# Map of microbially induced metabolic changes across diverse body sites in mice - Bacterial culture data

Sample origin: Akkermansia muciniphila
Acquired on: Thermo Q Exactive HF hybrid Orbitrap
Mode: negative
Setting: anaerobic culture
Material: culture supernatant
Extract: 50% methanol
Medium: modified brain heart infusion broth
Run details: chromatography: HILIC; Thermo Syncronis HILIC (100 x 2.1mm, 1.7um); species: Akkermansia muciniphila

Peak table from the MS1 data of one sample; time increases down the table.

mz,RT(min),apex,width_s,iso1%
115.944,9.34,1.7e4,10,-
117.924,9.35,2.1e4,53,-
100.914,9.35,2.0e4,8,-
96.969,9.37,5.0e4,24,-
84.938,9.38,9.2e3,23,-
97.931,9.39,3.0e4,11,-
119.924,9.39,1.4e4,22,-
132.900,9.40,3.4e4,80,-
158.900,9.40,1.7e4,20,-
312.835,9.42,5.4e4,77,-
200.858,9.43,2.2e4,18,-
331.106,9.43,2.1e4,9,-
115.944,9.43,1.7e4,20,-
226.801,9.43,1.1e4,25,-
136.892,9.44,1.7e4,88,-
142.913,9.44,6.5e3,51,-
157.871,9.45,7.9e3,17,-
189.920,9.48,3.3e4,92,-
116.035,9.48,3.1e4,14,-
102.937,9.48,1.7e4,45,-
313.835,9.48,1.3e4,64,-
316.737,9.48,1.1e4,77,-
83.930,9.50,1.6e4,12,-
100.926,9.52,5.9e4,11,-
137.891,9.53,2.1e4,99,-
121.904,9.53,1.8e4,98,-
226.799,9.53,7.4e3,24,-
100.914,9.56,2.1e4,52,-
84.938,9.56,9.8e3,14,-
100.952,9.57,1.9e4,11,-
164.897,9.57,1.1e4,109,-
97.931,9.58,2.7e4,23,-
119.924,9.58,1.2e4,5,-
119.907,9.59,5.7e4,85,-
116.035,9.59,3.6e4,9,-
101.941,9.59,3.1e4,9,-
117.055,9.59,1.3e4,136,-
120.907,9.61,6.4e3,84,-
328.808,9.64,4.0e4,71,-
331.106,9.64,1.7e4,10,-
